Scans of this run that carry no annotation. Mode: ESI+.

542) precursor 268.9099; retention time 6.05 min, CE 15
Top (>50%): 132.9052; 180.9176; 233.8595; 176.9011
High (15-50%): 238.8309; 137.0087; 158.9301; 225.0203; 208.9005; 145.9423; 150.9123; 178.9072; 209.9046; 132.0713

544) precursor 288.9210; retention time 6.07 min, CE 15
Top (>50%): 229.8773; 130.9247
High (15-50%): 136.9721; 231.8793; 202.9165; 205.8639; 119.0828; 212.8647; 134.8932; 185.1159; 171.9257; 173.0609; 198.8351; 224.9146

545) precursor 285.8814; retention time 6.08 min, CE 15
Top (>50%): 209.8722; 209.8777
High (15-50%): 219.8732; 175.9035; 140.9195; 201.0091; 134.0831; 171.8637; 227.8809; 171.8549; 144.9223; 228.8817; 280.7947; 210.8679

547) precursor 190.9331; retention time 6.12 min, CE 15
Top (>50%): 135.0444; 132.9033
High (15-50%): 155.0356; 108.0549; 107.0489; 133.9780; 133.9056; 150.9158; 150.9112; 133.0647; 107.0528; 134.8948; 179.2282; 132.9083

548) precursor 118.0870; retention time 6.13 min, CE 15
Top (>50%): 107.0740; 118.0864

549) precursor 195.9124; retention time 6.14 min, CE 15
Top (>50%): 136.9709; 120.9555
High (15-50%): 158.0736; 120.9414; 181.1164; 189.0257; 111.9861; 154.9720; 149.9083; 141.0715; 120.9592; 157.9610

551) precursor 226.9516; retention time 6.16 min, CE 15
Top (>50%): 149.9060; 149.9100
High (15-50%): 132.9079; 167.9170; 156.8862; 158.8908; 192.9335; 112.9026; 109.9831; 139.9917; 203.8263; 168.9207; 202.0763
Mid (4-15%): 114.9218

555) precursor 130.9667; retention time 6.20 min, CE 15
Top (>50%): 117.5329; 118.0547

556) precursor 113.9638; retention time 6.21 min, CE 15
Top (>50%): 114.0950

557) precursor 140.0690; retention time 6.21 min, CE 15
Top (>50%): 100.0492; 140.0657

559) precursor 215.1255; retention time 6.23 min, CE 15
Top (>50%): 147.9958; 140.9231; 116.9360; 158.9071
High (15-50%): 154.0656; 112.9249; 155.8639; 211.9472; 139.8803; 151.9166; 116.0446; 141.0688; 145.0082; 198.8704

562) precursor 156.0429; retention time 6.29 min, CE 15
Top (>50%): 116.9311; 145.0882; 115.9634

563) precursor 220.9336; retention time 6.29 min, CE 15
Top (>50%): 147.9106; 151.9229; 120.9523; 121.1053; 166.0734; 192.8836
High (15-50%): 109.9695; 139.0397; 132.9214; 164.0619; 165.9599; 191.0993; 132.8997; 168.0803

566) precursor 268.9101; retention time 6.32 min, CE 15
Top (>50%): 205.8629; 160.8779
High (15-50%): 206.9279; 140.9144; 208.9021; 167.8713; 140.9201; 126.9202; 231.9215; 128.8936; 194.8666; 204.9050; 208.8565; 196.9160

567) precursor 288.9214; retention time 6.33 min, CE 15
Top (>50%): 129.9030; 105.1180; 208.8824; 201.1121; 266.8527; 213.8722; 251.0175; 171.8563; 210.0204; 248.1704
High (15-50%): 212.8718; 232.0853; 153.9890; 144.8671

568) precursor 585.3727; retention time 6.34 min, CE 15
Top (>50%): 585.3790; 472.7280; 522.8947; 585.3644; 316.9049; 102.0940; 448.1955
High (15-50%): 399.8433; 318.8076; 184.1676; 408.0461; 479.5842; 374.7856; 228.1628

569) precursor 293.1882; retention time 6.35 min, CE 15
Top (>50%): 137.0715; 101.9512; 152.0630; 113.9606; 172.8628; 224.9254; 237.8300; 210.1070; 184.0907; 202.0624; 258.8961
High (15-50%): 195.1169; 148.9345; 153.9372

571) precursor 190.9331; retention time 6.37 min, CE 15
Top (>50%): 132.9050; 101.9537; 107.1232; 107.0469; 117.0344; 181.2027; 179.1873
High (15-50%): 175.0597; 180.0833; 107.0506; 150.9080; 158.9565; 152.9229; 135.0422

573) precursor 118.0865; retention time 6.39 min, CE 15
Top (>50%): 118.0875

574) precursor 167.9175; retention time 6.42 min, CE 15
Top (>50%): 152.0296; 112.9550; 130.9653; 136.9525

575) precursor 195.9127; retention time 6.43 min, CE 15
Top (>50%): 120.9542; 138.9628; 136.9056
High (15-50%): 139.0985; 105.9594; 159.0919; 181.1203; 132.9506; 139.8418; 154.9838; 136.9678; 140.9039; 120.9500; 151.9232

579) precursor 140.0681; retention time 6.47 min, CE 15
Top (>50%): 129.1483
High (15-50%): 106.1460

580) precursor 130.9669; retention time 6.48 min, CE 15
Top (>50%): 113.9655

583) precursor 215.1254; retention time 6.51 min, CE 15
Top (>50%): 186.7880; 170.9119
High (15-50%): 118.9285; 183.8425; 190.2337; 203.1670; 150.0046; 141.9124; 131.9245; 192.0214; 130.9288; 143.0838; 118.0650; 177.8164

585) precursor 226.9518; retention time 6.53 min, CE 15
Top (>50%): 132.9033; 149.9078
High (15-50%): 133.9059; 190.9355; 150.9106; 168.9262
Mid (4-15%): 176.9533; 167.9165; 176.2280; 185.8803; 133.1731; 167.8698; 146.9182; 155.0628

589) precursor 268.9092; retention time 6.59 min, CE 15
Top (>50%): 199.8529; 210.8818; 132.9040; 156.8912; 253.2770; 252.1436; 127.8727; 134.8938; 149.9055; 148.9223
High (15-50%): 187.8825; 227.8810; 256.7265; 198.0817

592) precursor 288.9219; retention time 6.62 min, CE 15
Top (>50%): 128.8724; 192.8669
High (15-50%): 111.8903; 120.9750; 198.8341; 212.8703; 272.1276; 147.9287; 216.8744; 147.0334; 287.3596; 116.9105; 148.0595; 192.8752

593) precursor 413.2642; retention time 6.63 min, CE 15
Top (>50%): 265.8037; 353.7943; 413.2670; 276.8021; 276.8607; 396.8736; 310.8224; 190.8285; 249.8344; 248.8348; 220.1678; 302.7520
High (15-50%): 188.8392; 365.3637

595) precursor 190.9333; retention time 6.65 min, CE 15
Top (>50%): 107.0509; 138.0222
High (15-50%): 136.0471; 133.9030; 132.9050; 135.0435; 134.8881; 147.1514; 173.9224; 108.9226; 158.9460; 178.8831; 140.1287; 128.0504

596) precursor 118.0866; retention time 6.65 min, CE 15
Top (>50%): 102.5030; 118.0860

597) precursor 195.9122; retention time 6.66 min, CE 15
Top (>50%): 136.9726; 138.9646
High (15-50%): 112.0769; 193.8763; 169.9296; 156.9627; 132.9056; 156.9731; 136.0443; 138.9490; 104.9582; 106.9612; 121.0881; 183.0876

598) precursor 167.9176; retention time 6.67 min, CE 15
Top (>50%): 153.9127; 112.9530; 155.0737; 121.1206; 122.9566
High (15-50%): 135.8905; 132.9033; 110.9606; 136.0613; 138.9611

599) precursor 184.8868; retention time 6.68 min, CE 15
Top (>50%): 151.8980; 144.9509; 149.9082; 159.0914
High (15-50%): 138.9623; 128.9088

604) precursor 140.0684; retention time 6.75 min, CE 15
Top (>50%): 101.0063
High (15-50%): 135.5040; 140.0657

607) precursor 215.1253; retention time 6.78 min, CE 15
Top (>50%): 141.9776; 148.0860; 174.9616; 141.0338; 179.0561; 130.0727; 201.0440; 154.9884; 105.9467; 140.9178; 200.9472; 148.9357; 157.0275; 181.0645

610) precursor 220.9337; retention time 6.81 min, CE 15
Top (>50%): 133.9133; 169.9334
High (15-50%): 130.9077; 132.9172; 153.9096; 138.9656; 151.9220; 165.0662; 208.0355; 122.9494; 136.9892; 142.9425

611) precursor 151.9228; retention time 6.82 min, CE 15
Top (>50%): 110.0611; 142.1806; 106.0638

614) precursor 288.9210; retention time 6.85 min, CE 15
Top (>50%): 146.0192; 172.8601; 229.8742; 251.0196; 159.8896; 220.9057
High (15-50%): 210.8700; 127.8663; 243.9035; 114.9527; 129.8791; 112.1112; 190.8692; 249.0020

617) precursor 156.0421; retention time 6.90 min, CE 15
Top (>50%): 138.9517; 132.0822
High (15-50%): 113.9627; 119.0346; 111.0178

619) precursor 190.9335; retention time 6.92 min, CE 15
Top (>50%): 107.0492; 135.0420
High (15-50%): 134.8913; 132.9053; 139.1490; 104.9564; 175.9185; 146.1113; 110.0583; 166.9427
Mid (4-15%): 161.0691; 165.9034; 122.9663; 131.9275

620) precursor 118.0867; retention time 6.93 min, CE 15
Top (>50%): 118.0843; 109.6518

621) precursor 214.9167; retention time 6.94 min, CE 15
Top (>50%): 183.0337; 174.9062; 151.9235; 141.0078; 198.7623; 156.8910
High (15-50%): 140.9190; 134.0066; 155.0595; 142.9636; 197.8987; 156.9051; 133.9109; 152.8975

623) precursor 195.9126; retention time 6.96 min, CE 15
Top (>50%): 120.9525; 136.9710; 140.9572; 165.0599
High (15-50%): 113.9635; 138.9624; 112.9702; 180.0808; 154.9860; 135.0413; 134.8936; 122.9506; 158.9283

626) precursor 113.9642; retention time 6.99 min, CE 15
Top (>50%): 101.1028

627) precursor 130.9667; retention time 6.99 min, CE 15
Top (>50%): 130.0610

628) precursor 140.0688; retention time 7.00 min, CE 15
Top (>50%): 125.0482; 100.9584

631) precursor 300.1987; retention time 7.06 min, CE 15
Top (>50%): 202.1081; 145.0465; 137.0496; 207.8820
High (15-50%): 218.8673; 226.0843; 220.8814; 164.9280; 113.9070; 218.9064; 143.0917; 216.8725; 292.0578; 253.1299

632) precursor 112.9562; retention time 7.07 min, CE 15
Top (>50%): 105.9715

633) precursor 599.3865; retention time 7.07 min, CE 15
Top (>50%): 216.1237; 599.3896; 184.1720
High (15-50%): 159.0643; 202.1055; 285.1765; 340.9365; 100.0497; 499.2975; 414.8571; 385.2757; 115.0367; 286.2122; 379.8397

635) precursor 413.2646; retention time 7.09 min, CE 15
Top (>50%): 267.8467; 311.8347; 413.2675; 295.7658; 312.7607
High (15-50%): 248.8292; 344.7339; 315.8943; 292.8823; 152.9883; 232.1368; 244.1749; 354.7623; 361.7549

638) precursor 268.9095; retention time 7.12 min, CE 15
Top (>50%): 146.9911; 115.9543; 119.9925; 224.9230; 243.1498; 184.9094; 198.9317; 210.8804; 153.8643; 200.9293; 156.8888; 228.8951; 198.8329; 133.8801

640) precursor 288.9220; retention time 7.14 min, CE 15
Top (>50%): 171.8628; 218.8639; 221.0736; 148.9389; 173.0817; 128.8732; 210.8723
High (15-50%): 136.0599; 111.8682; 131.9237; 159.9999; 198.0895; 232.9460; 230.8719

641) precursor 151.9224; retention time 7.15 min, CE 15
Top (>50%): 113.9634
High (15-50%): 111.0208; 136.0393

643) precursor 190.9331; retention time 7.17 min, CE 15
Top (>50%): 132.9040; 135.0462
High (15-50%): 140.8362; 134.8923; 150.9173; 126.0783; 127.0527; 147.9585; 146.0954
Mid (4-15%): 130.9082; 130.9228; 129.9469; 149.0811; 185.1544

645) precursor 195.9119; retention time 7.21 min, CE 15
Top (>50%): 120.9550; 138.9495; 113.9396; 136.0475; 136.9703; 156.9627; 144.9021
High (15-50%): 155.1008; 121.9499; 189.8650; 138.9650; 156.9573; 108.0481; 122.9445

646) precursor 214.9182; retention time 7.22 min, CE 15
Top (>50%): 129.0481; 168.9234; 186.0920; 174.0144; 131.9301; 148.0004; 112.9702; 145.8736; 131.0903; 133.1023
High (15-50%): 148.9995; 155.8595; 156.9011; 128.8902

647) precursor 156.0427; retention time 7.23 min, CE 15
Top (>50%): 143.9382; 143.0714; 113.9658; 137.0189; 152.0421
High (15-50%): 108.8901; 113.9618

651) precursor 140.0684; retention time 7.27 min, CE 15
Top (>50%): 102.9549; 101.9794; 111.0957

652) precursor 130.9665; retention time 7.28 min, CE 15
Top (>50%): 131.0617
High (15-50%): 131.0676

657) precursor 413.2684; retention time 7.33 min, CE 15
Top (>50%): 258.7650; 356.7588; 311.8356; 299.9578; 235.1170; 249.8364; 317.3459; 283.8213; 146.0585; 265.8086
High (15-50%): 279.7767; 299.7714; 266.8121; 326.9483

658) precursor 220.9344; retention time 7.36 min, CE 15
Top (>50%): 120.9523; 120.8346; 149.9085
High (15-50%): 138.0980; 132.9058; 140.9568; 152.9986; 187.0389; 203.0821; 136.9315; 172.0791; 135.9084; 133.9130; 130.9073

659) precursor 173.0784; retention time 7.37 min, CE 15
Top (>50%): 106.9672; 124.9843; 130.9683; 132.0455; 160.1131
High (15-50%): 100.9573; 132.9606; 136.9764; 130.9725

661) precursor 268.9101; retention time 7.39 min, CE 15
Top (>50%): 116.9421; 132.9083; 227.8983; 228.9576; 133.0824; 227.9244; 169.8735; 206.9027; 187.8795; 226.8641; 167.9159
High (15-50%): 212.9399; 228.8882; 166.0113

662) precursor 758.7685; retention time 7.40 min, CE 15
Top (>50%): 755.7825; 656.5178; 169.0975; 474.7665; 556.7377; 505.6899; 668.4033
High (15-50%): 530.8890; 602.2491; 752.5068; 301.1587; 753.3810; 230.1167; 632.6300

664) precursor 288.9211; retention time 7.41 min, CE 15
Top (>50%): 234.2527; 156.8654; 162.0734; 228.8835; 212.8730
High (15-50%): 209.9054; 172.8575; 226.1184; 232.9032; 249.7647; 129.8740; 168.9151; 210.8823; 227.8413

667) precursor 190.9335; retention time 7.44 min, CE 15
Top (>50%): 107.0486
High (15-50%): 132.9057; 135.0443; 116.9455; 115.0529; 156.8969; 131.1568; 156.9736; 152.9120; 155.1951; 123.0283; 179.2077; 137.1270; 183.7939

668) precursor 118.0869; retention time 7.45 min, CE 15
Top (>50%): 102.0542; 118.0835

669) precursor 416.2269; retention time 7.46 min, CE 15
Top (>50%): 216.1208; 249.8347; 356.8051; 311.8398; 235.0494
High (15-50%): 269.8047; 267.8025; 249.8069; 299.8010; 309.2917; 163.0555; 297.0165; 115.0435; 329.0342

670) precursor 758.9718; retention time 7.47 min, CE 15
Top (>50%): 673.5161; 525.7683; 743.9230; 585.2142; 641.1871; 553.6520; 713.0259; 249.0979; 231.9204; 683.7226
High (15-50%): 509.1056; 602.6191; 571.2761; 595.7004

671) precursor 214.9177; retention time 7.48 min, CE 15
Top (>50%): 132.9384; 118.9169; 136.9281; 176.8898; 138.9828; 135.9134
High (15-50%): 184.0826; 173.0473; 111.9117; 192.0244; 172.0915; 140.9144; 132.9020; 129.0679

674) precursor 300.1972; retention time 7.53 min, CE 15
Top (>50%): 102.0917; 172.8625; 209.8728
High (15-50%): 156.8723; 227.8827; 226.8736; 137.0444; 200.8642; 126.8746; 218.8627; 170.1641; 207.1419; 140.9168; 196.9895

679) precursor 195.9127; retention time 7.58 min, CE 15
Top (>50%): 136.9704; 106.9617; 138.9505
High (15-50%): 120.9533; 107.9636; 106.0654; 136.9749; 152.8395; 100.0284; 140.9505; 181.0321; 180.0074; 138.9754; 154.9876

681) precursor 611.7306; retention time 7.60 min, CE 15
Top (>50%): 611.7380
High (15-50%): 325.0747; 355.0807; 404.7549; 517.7644; 546.7212; 173.0587; 456.1757; 519.9225; 392.2599; 350.1110; 208.1084; 372.7808; 189.0509

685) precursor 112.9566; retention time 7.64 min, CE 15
Top (>50%): 101.6747

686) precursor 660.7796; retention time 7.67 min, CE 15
Top (>50%): 485.9532; 540.3063; 129.1028; 545.2612; 532.2843; 144.0751; 210.8353; 244.1225; 388.8812; 357.1236; 509.9146; 547.2990; 415.7212; 472.2712

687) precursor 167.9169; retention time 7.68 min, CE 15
Top (>50%): 115.0551; 123.0932; 112.9563; 132.9023; 134.9888; 159.9960

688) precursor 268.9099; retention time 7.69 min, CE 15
Top (>50%): 167.8736; 208.9016; 132.9084; 228.8869; 244.1130; 190.8935; 190.9327; 133.0297; 156.8950; 168.9263; 222.9177
High (15-50%): 157.8928; 140.9157; 180.8705

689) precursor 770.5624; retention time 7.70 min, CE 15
Top (>50%): 658.8201; 748.4365; 574.1714; 164.1788; 708.9009; 730.3104; 207.1162; 735.6010; 585.2379; 498.9062; 638.0048; 386.2035; 576.2236; 650.2091

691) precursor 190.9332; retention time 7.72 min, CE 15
Top (>50%): 132.9044; 132.8543; 165.1073
High (15-50%): 116.0467; 150.0118; 135.0467; 153.0659; 161.8209; 136.0468; 170.7976; 170.1898; 175.9893; 132.0573; 160.0037

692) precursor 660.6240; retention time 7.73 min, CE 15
Top (>50%): 129.1007
High (15-50%): 630.1420; 313.0078; 619.6613; 655.9421; 240.1388; 195.1137; 184.1092; 585.2386; 244.1286; 369.1785; 215.1506; 649.8359; 144.0684

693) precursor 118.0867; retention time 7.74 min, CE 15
Top (>50%): 118.0852
High (15-50%): 108.2614

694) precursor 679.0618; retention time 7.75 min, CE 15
Top (>50%): 550.7698; 527.6913; 610.7786; 616.2489; 212.9490; 311.0796; 673.4055; 621.6724
High (15-50%): 431.3578; 475.4760; 129.0990; 509.2308; 258.1477; 549.6096

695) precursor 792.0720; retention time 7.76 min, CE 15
Top (>50%): 747.0580; 681.2205; 549.1194; 598.1543; 273.1428; 628.7769; 522.2388; 693.2684; 707.8976; 576.7836
High (15-50%): 778.0088; 730.2996; 631.6369; 484.1959

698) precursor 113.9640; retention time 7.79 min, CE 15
Top (>50%): 104.9547

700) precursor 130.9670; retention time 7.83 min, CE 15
Top (>50%): 110.0965

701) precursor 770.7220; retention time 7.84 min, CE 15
Top (>50%): 702.3317; 367.8052; 174.0117; 617.2693; 333.9758; 158.9625; 699.6650; 642.7297; 726.8014; 383.8732; 720.2655; 636.1638; 671.9711; 208.1073

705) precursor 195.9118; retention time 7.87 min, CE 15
Top (>50%): 181.1174; 152.9528; 138.9659
High (15-50%): 139.9612; 190.8754; 169.1013; 137.9697; 140.9558; 120.9499; 136.9749; 154.9847; 189.1069; 143.0314; 153.0612

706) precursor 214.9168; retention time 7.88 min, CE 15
Top (>50%): 131.0012
High (15-50%): 137.9796; 120.0429; 128.9075; 130.9253; 139.8888; 154.0490; 201.0781; 136.9319; 148.9383; 148.9331; 101.9573; 157.9806; 158.9999

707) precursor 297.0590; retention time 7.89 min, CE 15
Top (>50%): 222.8442; 266.1648; 196.9869; 178.9655; 136.9728; 214.9181; 171.8615; 130.9256; 193.8671; 208.8245; 202.1704; 194.9094; 188.9206; 283.0760

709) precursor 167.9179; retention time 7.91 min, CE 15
Top (>50%): 135.0028; 112.9552; 139.0525; 120.9787
High (15-50%): 149.9050; 130.9653

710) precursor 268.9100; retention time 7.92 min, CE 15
Top (>50%): 132.9031; 150.9122; 169.0608; 198.9330
High (15-50%): 114.9733; 137.8799; 119.0864; 210.9048; 141.9983; 192.8703; 210.8748; 117.0693; 159.8784; 116.9123

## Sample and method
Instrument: Waters SYNAPT G2-S
